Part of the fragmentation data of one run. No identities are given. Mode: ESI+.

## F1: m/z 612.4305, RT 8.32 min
117.0927: 0.02, 175.1427: 0.02, 269.1450: 0.02, 283.2721: 0.03, 315.1008: 0.02, 337.1134: 0.02, 389.2640: 0.02, 393.3612: 0.02, 561.2535: 0.02, 609.3562: 0.03, 609.4228: 0.07, 609.9277: 0.02, 610.3519: 0.02, 612.4293: 1.00

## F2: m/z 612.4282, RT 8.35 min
117.0906: 0.01, 133.0874: 0.01, 283.2688: 0.02, 315.1124: 0.02, 337.1063: 0.01, 609.3436: 0.02, 609.4342: 0.03, 609.9188: 0.02, 610.3908: 0.02, 612.4276: 1.00

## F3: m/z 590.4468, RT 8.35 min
87.0461: 0.06, 115.0767: 0.07, 157.1251: 0.06, 175.1385: 0.12, 397.2266: 0.04, 411.3706: 0.05, 587.4259: 1.00, 588.4309: 0.50, 590.4520: 0.04

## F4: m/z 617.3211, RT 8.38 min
179.0694: 0.13, 259.0424: 0.15, 269.1440: 0.28, 315.1054: 0.27, 331.1011: 0.09, 351.9679: 0.09, 389.1759: 0.12, 393.9792: 0.25, 413.9890: 0.16, 455.9995: 0.14, 476.0021: 0.16, 477.9967: 0.35, 540.0188: 0.91, 558.0305: 0.31, 561.2587: 0.16, 613.9352: 0.21, 614.4368: 0.18, 617.3194: 1.00

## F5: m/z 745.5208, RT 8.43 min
89.0617: 0.04, 337.1102: 0.04, 365.1342: 0.04, 745.5259: 1.00

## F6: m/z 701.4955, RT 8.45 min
133.0883: 0.03, 309.2959: 0.03, 365.1503: 0.04, 701.4968: 1.00

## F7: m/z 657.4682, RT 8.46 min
339.1241: 0.02, 655.4606: 0.03, 657.4693: 1.00

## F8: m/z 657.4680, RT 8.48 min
338.1206: 0.03, 339.1206: 0.02, 655.4550: 0.05, 657.4683: 1.00

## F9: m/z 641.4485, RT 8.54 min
325.2074: 0.05, 337.1145: 0.04, 389.2596: 0.02, 563.3881: 0.01, 639.4008: 0.02, 639.4584: 0.03, 641.4492: 1.00

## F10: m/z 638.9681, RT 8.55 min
89.0603: 0.47, 309.2917: 0.55, 325.2056: 0.74, 337.1132: 1.00, 581.2597: 0.59, 635.4186: 0.43, 637.3995: 0.77

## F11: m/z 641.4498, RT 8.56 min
186.1284: 0.01, 227.1373: 0.01, 325.2068: 0.03, 337.1157: 0.02, 447.2975: 0.01, 639.4111: 0.02, 639.4418: 0.02, 641.4482: 1.00

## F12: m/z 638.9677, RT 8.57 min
117.0927: 0.37, 157.1062: 0.40, 175.1368: 0.52, 309.2905: 0.67, 325.2079: 1.00, 337.1082: 0.55, 338.1178: 0.34, 389.2600: 0.42, 637.4389: 0.49

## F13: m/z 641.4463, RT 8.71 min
305.1669: 0.04, 325.2057: 0.06, 337.1107: 0.11, 639.9075: 0.04, 641.4465: 1.00

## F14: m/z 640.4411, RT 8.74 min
305.1610: 0.06, 325.2065: 0.17, 337.1161: 0.09, 637.4329: 0.06, 637.5032: 0.07, 638.3765: 0.06, 640.4377: 1.00

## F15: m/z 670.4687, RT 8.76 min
117.0942: 0.02, 175.1337: 0.01, 337.1091: 0.01, 389.2582: 0.01, 447.3055: 0.01, 505.3479: 0.02, 621.4381: 0.01, 667.4084: 0.03, 667.5160: 0.03, 668.4161: 0.02, 668.5347: 0.02, 670.4683: 1.00

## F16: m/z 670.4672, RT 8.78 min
175.1361: 0.02, 186.1276: 0.01, 313.1871: 0.01, 389.2602: 0.01, 505.3489: 0.01, 563.3896: 0.01, 667.4100: 0.03, 667.5189: 0.02, 668.4144: 0.01, 670.4694: 1.00

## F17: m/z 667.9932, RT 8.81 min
117.0917: 0.85, 157.1095: 0.31, 175.1356: 0.30, 233.1796: 0.37, 311.3034: 0.29, 365.1463: 0.40, 389.2570: 0.51, 407.2139: 0.32, 447.2995: 0.41, 505.3452: 0.41, 563.3837: 0.33, 621.4230: 0.42, 664.4793: 1.00, 665.5027: 0.96

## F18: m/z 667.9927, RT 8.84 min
117.0928: 0.71, 175.1393: 0.58, 337.1152: 0.51, 389.2604: 0.50, 447.3034: 0.39, 505.3474: 0.39, 621.4290: 0.36, 664.4750: 0.35, 665.4442: 0.71, 665.5045: 1.00

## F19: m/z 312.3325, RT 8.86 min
88.0755: 0.10, 105.0350: 0.10, 116.9744: 0.03, 147.0954: 0.02, 149.0628: 0.31, 312.3330: 1.00

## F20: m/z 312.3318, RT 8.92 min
105.0341: 0.20, 116.1108: 0.05, 116.9731: 0.06, 135.0781: 0.11, 149.0630: 0.83, 312.3332: 1.00

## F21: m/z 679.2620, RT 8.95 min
117.0928: 0.04, 337.1134: 0.55, 338.1156: 0.09, 365.1423: 1.00, 366.1465: 0.19, 367.1487: 0.04

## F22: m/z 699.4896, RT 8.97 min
115.0769: 0.01, 117.0921: 0.04, 175.1378: 0.01, 186.1301: 0.01, 337.1113: 0.01, 389.2611: 0.01, 447.3078: 0.01, 505.3480: 0.01, 563.3903: 0.01, 699.4879: 1.00

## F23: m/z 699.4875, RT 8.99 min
99.0826: 0.01, 117.0925: 0.01, 337.1131: 0.01, 384.3337: 0.01, 389.2533: 0.01, 429.2952: 0.01, 447.2975: 0.02, 448.3058: 0.01, 459.3289: 0.01, 505.3492: 0.01, 563.3867: 0.02, 621.4312: 0.01, 679.4743: 0.01, 696.4735: 0.01, 697.5283: 0.01, 699.4872: 1.00

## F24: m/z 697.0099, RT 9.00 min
117.0923: 0.40, 186.1290: 0.33, 197.1535: 0.32, 233.1788: 0.27, 313.2050: 0.38, 337.1108: 0.77, 384.3344: 0.45, 389.2621: 0.54, 447.3022: 0.80, 505.3477: 1.00, 563.3921: 0.65, 621.3962: 0.32, 679.4751: 0.31, 693.4608: 0.29, 694.4695: 0.43, 695.4825: 0.44

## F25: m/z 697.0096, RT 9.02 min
117.0925: 0.83, 157.1065: 0.36, 175.1373: 0.53, 337.1095: 0.32, 371.2451: 0.29, 384.3297: 1.00, 389.2594: 0.31, 401.3636: 0.58, 447.2957: 0.89, 505.3386: 0.29, 563.3893: 0.26, 621.4232: 0.38, 693.4896: 0.28, 694.4785: 0.27

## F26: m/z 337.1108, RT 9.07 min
256.2686: 0.11, 298.3146: 0.26, 337.1101: 1.00

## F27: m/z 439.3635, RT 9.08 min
95.0857: 0.06, 109.1051: 0.03, 121.1008: 0.03, 123.1200: 0.05, 149.0985: 0.03, 151.1135: 0.05, 161.1352: 0.04, 163.1085: 0.03, 175.1511: 0.03, 189.1635: 0.03, 193.1626: 0.03, 215.1811: 0.04, 219.1433: 0.03, 287.2401: 0.08, 301.2238: 0.05, 421.3566: 0.05, 437.3540: 0.04, 439.3645: 1.00

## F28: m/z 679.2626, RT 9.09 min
87.0437: 0.04, 115.0745: 0.04, 117.0930: 0.05, 175.1357: 0.04, 337.1114: 0.47, 338.1136: 0.11, 364.3659: 0.05, 365.1424: 1.00, 366.1465: 0.18, 367.1494: 0.03, 381.3889: 0.25, 645.6376: 0.26, 646.6413: 0.08, 677.4567: 0.06

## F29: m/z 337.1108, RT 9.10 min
256.2704: 0.05, 298.3130: 0.12, 337.1117: 1.00

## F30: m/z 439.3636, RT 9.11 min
109.1015: 0.05, 137.1358: 0.08, 145.1065: 0.05, 149.0946: 0.05, 175.1484: 0.05, 189.1690: 0.05, 233.1597: 0.05, 233.1938: 0.08, 287.2477: 0.05, 439.3649: 1.00

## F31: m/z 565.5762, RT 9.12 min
281.2989: 0.18, 282.2851: 0.93, 283.2882: 0.19, 299.3115: 0.29, 300.3175: 0.09, 309.3323: 0.15, 310.3141: 1.00, 311.3206: 0.27, 327.3436: 0.21, 328.3456: 0.10, 563.3804: 0.05, 565.5776: 0.09

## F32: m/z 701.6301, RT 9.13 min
108.0870: 0.05, 115.0777: 0.05, 117.0938: 0.05, 337.1091: 0.08, 355.3066: 0.08, 365.1432: 0.07, 367.3077: 0.05, 384.3338: 1.00, 385.3357: 0.27, 401.3604: 0.50, 402.3605: 0.12, 665.6101: 0.30, 666.6115: 0.19, 667.6191: 0.08, 698.4795: 0.58, 698.9799: 0.49, 699.4857: 0.97, 699.9879: 0.62

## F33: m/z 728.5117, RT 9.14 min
133.0891: 0.02, 313.2111: 0.02, 337.1147: 0.02, 447.2961: 0.02, 621.4216: 0.02, 724.9816: 0.02, 725.5073: 0.21, 725.6076: 0.03, 725.8441: 0.22, 726.0211: 0.02, 726.1754: 0.19, 726.5107: 0.07, 726.8538: 0.04, 728.5063: 1.00

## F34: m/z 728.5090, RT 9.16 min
117.0964: 0.01, 157.1045: 0.01, 175.1303: 0.01, 337.1075: 0.01, 389.2619: 0.01, 447.3036: 0.01, 505.3416: 0.01, 563.3881: 0.02, 621.4328: 0.01, 661.4624: 0.01, 679.4673: 0.01, 725.5065: 0.10, 725.8395: 0.13, 725.9724: 0.01, 726.1777: 0.07, 726.5152: 0.04, 726.8462: 0.01, 728.5081: 1.00

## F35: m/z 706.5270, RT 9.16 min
87.0437: 0.14, 99.0810: 0.11, 108.0867: 0.35, 115.0778: 0.17, 117.0927: 0.43, 137.1099: 0.11, 157.1254: 0.21, 175.1356: 0.26, 195.1529: 0.05, 233.1771: 0.14, 337.1153: 0.08, 365.1425: 1.00, 366.1448: 0.23, 367.1466: 0.04, 367.2776: 0.05, 386.3325: 0.05, 703.4778: 0.06, 703.6523: 0.05

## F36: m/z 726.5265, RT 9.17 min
117.0911: 0.63, 157.1092: 0.26, 175.1380: 0.26, 337.1075: 0.45, 389.2601: 1.00, 447.2979: 0.58, 505.3424: 0.29, 563.3831: 0.39, 621.4255: 0.41, 679.4639: 0.38, 723.4031: 0.51, 723.4839: 0.31, 723.5510: 0.28, 723.6058: 0.50, 724.4077: 0.29, 724.6133: 0.41, 724.9716: 0.45

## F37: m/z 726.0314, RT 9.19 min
117.0923: 1.00, 157.1045: 0.40, 175.1325: 0.70, 186.1291: 0.64, 215.1493: 0.34, 244.1737: 0.35, 371.2499: 0.41, 389.2549: 0.62, 447.3001: 0.86, 505.3457: 0.97, 554.8746: 0.42, 563.3824: 0.86, 621.4316: 0.63, 667.3404: 0.35, 723.4102: 0.97, 723.5450: 0.37, 723.6157: 0.66, 724.4074: 0.36

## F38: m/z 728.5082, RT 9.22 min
117.0931: 0.01, 175.1359: 0.01, 186.1271: 0.01, 337.1102: 0.05, 338.1170: 0.01, 389.2576: 0.01, 447.3044: 0.01, 505.3406: 0.01, 563.3869: 0.01, 564.3920: 0.01, 621.4286: 0.01, 679.4725: 0.01, 725.5045: 0.06, 725.8380: 0.09, 726.1757: 0.06, 726.5097: 0.02, 726.8331: 0.01, 728.5078: 1.00

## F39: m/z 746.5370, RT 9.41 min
115.0762: 0.34, 117.0917: 0.64, 157.1062: 0.36, 175.1368: 0.59, 186.1259: 0.35, 233.1772: 0.33, 313.2047: 0.25, 331.2144: 0.35, 371.2449: 0.27, 389.2565: 0.67, 447.2992: 1.00, 448.3049: 0.30, 503.3300: 0.21, 505.3426: 0.72, 563.3830: 0.60, 621.4268: 0.50, 679.4642: 0.59, 737.5125: 0.36

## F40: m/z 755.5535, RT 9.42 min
117.0901: 0.29, 157.1133: 0.19, 175.1348: 0.56, 186.1261: 0.30, 233.1786: 0.22, 291.2213: 0.22, 313.2028: 0.37, 337.1078: 0.31, 389.2586: 0.37, 447.3008: 1.00, 448.3040: 0.30, 503.3342: 0.21, 505.3433: 0.34, 563.3903: 0.45, 621.4411: 0.32, 679.4694: 0.39, 737.5207: 0.28, 738.5213: 0.23

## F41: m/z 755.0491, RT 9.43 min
117.0931: 0.55, 157.1024: 0.67, 157.1201: 0.48, 186.1283: 0.53, 313.2058: 0.47, 389.2595: 1.00, 447.3008: 0.93, 505.3332: 0.63, 621.4314: 0.52, 622.4293: 0.34, 679.4495: 0.44, 680.4732: 0.45, 737.5143: 0.86

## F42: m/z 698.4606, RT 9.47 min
117.0925: 0.05, 337.1069: 0.06, 384.3331: 0.17, 401.3586: 0.08, 675.4511: 0.07, 675.9519: 0.06, 698.4583: 1.00

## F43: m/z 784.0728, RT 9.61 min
117.0921: 0.65, 157.1244: 0.42, 175.1334: 0.76, 186.1257: 0.51, 233.1807: 0.40, 337.1112: 0.61, 389.2569: 1.00, 447.2939: 0.58, 448.3051: 0.33, 505.3440: 0.95, 563.3813: 0.34, 564.3917: 0.34, 621.4310: 0.69, 622.4238: 0.76, 679.4656: 0.74, 725.8279: 0.39, 726.1749: 0.69, 737.5095: 0.48

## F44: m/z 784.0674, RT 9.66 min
99.0821: 0.55, 117.0921: 1.00, 175.1360: 0.51, 186.1277: 0.43, 215.1477: 0.42, 447.3008: 0.67, 505.3381: 0.84, 621.4182: 0.42, 725.8412: 0.46, 726.1738: 0.45, 737.5317: 0.46

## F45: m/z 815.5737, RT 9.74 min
117.0931: 0.02, 337.1105: 0.04, 389.2578: 0.02, 621.4265: 0.03, 815.5706: 1.00

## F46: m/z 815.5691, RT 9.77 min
117.0919: 0.01, 157.1053: 0.01, 175.1368: 0.01, 186.1250: 0.01, 337.1124: 0.03, 389.2562: 0.02, 447.2978: 0.02, 505.3411: 0.02, 563.3868: 0.01, 621.4266: 0.02, 679.4484: 0.02, 737.5084: 0.01, 795.5526: 0.01, 796.5579: 0.01, 815.5679: 1.00

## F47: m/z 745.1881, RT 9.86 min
351.2191: 0.06, 380.2521: 0.05, 496.3382: 0.05, 664.0544: 0.06, 679.4637: 0.06, 745.1862: 1.00

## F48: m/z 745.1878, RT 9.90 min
87.0451: 0.04, 99.0787: 0.04, 467.3268: 0.06, 737.5110: 0.05, 745.1850: 1.00

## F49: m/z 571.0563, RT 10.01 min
174.0754: 0.05, 203.0975: 0.07, 233.1121: 0.04, 249.0482: 0.04, 571.0557: 1.00

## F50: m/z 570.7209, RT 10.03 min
155.0793: 0.04, 174.0725: 0.08, 233.1120: 0.04, 249.0659: 0.05, 365.1514: 0.03, 447.3083: 0.06, 570.7241: 1.00

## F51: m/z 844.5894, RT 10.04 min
117.0919: 0.02, 175.1333: 0.02, 337.1083: 0.02, 389.2493: 0.02, 505.3399: 0.03, 621.4257: 0.02, 622.4261: 0.02, 679.4666: 0.03, 844.5893: 1.00

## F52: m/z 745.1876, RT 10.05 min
438.2996: 0.05, 447.2927: 0.05, 467.3192: 0.07, 612.9240: 0.06, 745.1858: 1.00

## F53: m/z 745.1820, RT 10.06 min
117.0934: 0.04, 337.1118: 0.04, 496.3367: 0.05, 554.3766: 0.06, 745.1835: 1.00

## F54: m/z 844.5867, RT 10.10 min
337.1079: 0.08, 505.3366: 0.07, 844.5865: 1.00

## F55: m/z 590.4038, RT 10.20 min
204.0984: 0.02, 365.1486: 0.02, 505.3370: 0.03, 587.5528: 0.02, 590.4045: 1.00

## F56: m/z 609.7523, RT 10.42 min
157.1253: 0.01, 174.0725: 0.02, 175.0711: 0.02, 203.0966: 0.02, 233.1166: 0.02, 249.0630: 0.02, 389.2575: 0.03, 496.3328: 0.01, 563.3643: 0.02, 609.7505: 1.00

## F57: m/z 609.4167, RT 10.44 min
99.0803: 0.01, 174.0705: 0.03, 175.0737: 0.01, 175.1341: 0.02, 203.0944: 0.02, 232.1149: 0.02, 233.1199: 0.01, 249.0648: 0.02, 357.2020: 0.01, 389.2560: 0.02, 447.2929: 0.02, 481.2312: 0.01, 505.3407: 0.02, 563.3802: 0.02, 609.4165: 1.00

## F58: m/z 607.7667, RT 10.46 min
99.0810: 0.49, 117.0920: 0.67, 174.0744: 0.90, 203.0950: 0.62, 232.1146: 0.81, 249.0637: 0.51, 351.2307: 0.42, 380.2462: 0.57, 389.2534: 0.59, 447.3010: 1.00, 505.3524: 0.46

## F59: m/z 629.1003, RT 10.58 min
286.8893: 0.07, 380.2484: 0.03, 467.3132: 0.04, 629.0972: 1.00

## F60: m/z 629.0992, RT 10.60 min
175.0792: 0.01, 232.1193: 0.02, 268.8788: 0.01, 365.1464: 0.01, 389.2584: 0.02, 505.3382: 0.03, 563.3887: 0.03, 629.0994: 1.00

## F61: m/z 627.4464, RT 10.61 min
117.0938: 0.07, 174.0718: 0.09, 203.0933: 0.14, 232.1143: 0.20, 233.1131: 0.09, 261.1384: 0.07, 389.2581: 0.11, 409.2758: 0.08, 409.7673: 0.07, 438.2957: 0.16, 447.2913: 0.08, 468.3193: 0.09, 505.3441: 0.17, 506.3382: 0.07, 542.0160: 0.15, 624.0405: 1.00, 624.3924: 0.18, 625.0380: 0.24

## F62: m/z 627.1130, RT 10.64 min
115.0732: 0.07, 174.0749: 0.16, 232.1135: 0.08, 249.0654: 0.08, 262.1370: 0.07, 331.2111: 0.09, 380.2534: 0.14, 389.2573: 0.09, 447.3018: 0.13, 541.0167: 0.09, 560.0272: 0.07, 563.3762: 0.06, 621.4240: 0.07, 623.0330: 0.08, 623.3840: 0.06, 624.0385: 1.00, 624.3860: 0.09, 625.0452: 0.14

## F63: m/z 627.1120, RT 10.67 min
174.0708: 0.11, 203.0952: 0.11, 232.1117: 0.13, 233.1107: 0.06, 313.2006: 0.06, 389.2544: 0.06, 409.2693: 0.11, 447.2882: 0.07, 477.9921: 0.05, 505.3374: 0.10, 525.3557: 0.06, 563.3791: 0.10, 621.4188: 0.10, 622.4218: 0.06, 623.0342: 0.10, 624.0401: 1.00, 624.3876: 0.11, 625.0428: 0.14

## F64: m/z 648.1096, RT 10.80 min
337.1067: 0.55, 338.1154: 0.11, 351.2252: 0.05, 389.2545: 0.05, 496.8388: 0.04, 574.9658: 0.03, 621.4274: 0.04, 648.1105: 1.00

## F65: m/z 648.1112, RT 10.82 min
115.0802: 0.02, 117.0878: 0.03, 186.1244: 0.02, 337.1089: 0.30, 338.1148: 0.06, 389.2649: 0.03, 409.2789: 0.03, 438.2877: 0.06, 447.3033: 0.02, 467.3094: 0.02, 505.3343: 0.02, 525.3475: 0.02, 563.3768: 0.02, 574.3936: 0.02, 621.4212: 0.02, 622.4255: 0.03, 648.1116: 1.00

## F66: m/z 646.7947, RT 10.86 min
117.0916: 0.25, 155.0793: 0.15, 157.1034: 0.21, 175.1393: 0.12, 232.1139: 0.15, 337.1095: 1.00, 338.1085: 0.13, 389.2515: 0.26, 409.2690: 0.19, 409.7721: 0.19, 438.2834: 0.13, 447.2985: 0.22, 467.3148: 0.19, 496.3320: 0.17, 505.3401: 0.29, 525.3566: 0.22, 563.3787: 0.12, 621.4230: 0.22

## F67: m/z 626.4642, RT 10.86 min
117.0916: 0.03, 157.1236: 0.03, 476.9984: 0.03, 541.0107: 0.10, 559.0238: 0.04, 623.0356: 1.00, 623.3823: 0.06, 624.0385: 0.24

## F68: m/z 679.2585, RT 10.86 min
288.8827: 0.12, 337.1075: 0.49, 338.1083: 0.08, 365.1399: 1.00, 366.1428: 0.30, 677.4152: 0.10

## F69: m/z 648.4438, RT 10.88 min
99.0815: 0.01, 186.1244: 0.01, 313.2012: 0.01, 337.1059: 0.10, 338.1101: 0.01, 351.2307: 0.01, 389.2595: 0.01, 409.2690: 0.02, 438.2900: 0.02, 438.7923: 0.01, 447.2987: 0.04, 467.8120: 0.02, 496.3378: 0.01, 505.3366: 0.02, 563.3873: 0.02, 621.4178: 0.02, 622.4317: 0.01, 648.4456: 1.00

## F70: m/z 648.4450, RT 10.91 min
117.0911: 0.01, 337.1090: 0.10, 338.1107: 0.02, 351.2285: 0.01, 380.2477: 0.02, 389.2516: 0.02, 409.2685: 0.01, 409.7736: 0.01, 438.2906: 0.01, 438.7923: 0.02, 447.2952: 0.02, 467.3119: 0.02, 496.3315: 0.01, 505.3374: 0.02, 525.3445: 0.01, 563.3762: 0.02, 621.4182: 0.02, 648.4448: 1.00

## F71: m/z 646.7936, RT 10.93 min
117.0926: 0.24, 186.1258: 0.18, 232.1179: 0.28, 233.1733: 0.19, 331.2113: 0.22, 337.1072: 1.00, 342.2289: 0.20, 380.2472: 0.22, 389.2535: 0.23, 409.2755: 0.27, 438.2977: 0.21, 447.2953: 0.43, 467.3161: 0.27, 496.3359: 0.27, 505.3330: 0.53, 554.3767: 0.29, 563.3782: 0.35, 621.4205: 0.39

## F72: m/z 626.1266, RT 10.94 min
117.0916: 0.05, 175.1345: 0.03, 478.9978: 0.03, 541.0104: 0.09, 559.0247: 0.03, 622.0326: 0.11, 623.0353: 1.00, 623.3789: 0.07, 624.0374: 0.20

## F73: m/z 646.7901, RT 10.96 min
117.0907: 0.20, 174.0729: 0.20, 175.1336: 0.13, 186.1243: 0.16, 203.0927: 0.17, 337.1096: 1.00, 351.2228: 0.17, 371.2416: 0.15, 380.2463: 0.18, 389.2543: 0.28, 409.2699: 0.28, 438.2941: 0.34, 447.2948: 0.27, 467.3147: 0.38, 467.8137: 0.26, 496.3397: 0.14, 505.3338: 0.14, 621.4236: 0.30

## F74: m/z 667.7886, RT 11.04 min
389.2604: 0.05, 408.2616: 0.04, 496.3319: 0.05, 525.8629: 0.05, 666.2047: 0.04, 667.7914: 1.00

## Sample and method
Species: Homo sapiens
MS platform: maXis
Preparation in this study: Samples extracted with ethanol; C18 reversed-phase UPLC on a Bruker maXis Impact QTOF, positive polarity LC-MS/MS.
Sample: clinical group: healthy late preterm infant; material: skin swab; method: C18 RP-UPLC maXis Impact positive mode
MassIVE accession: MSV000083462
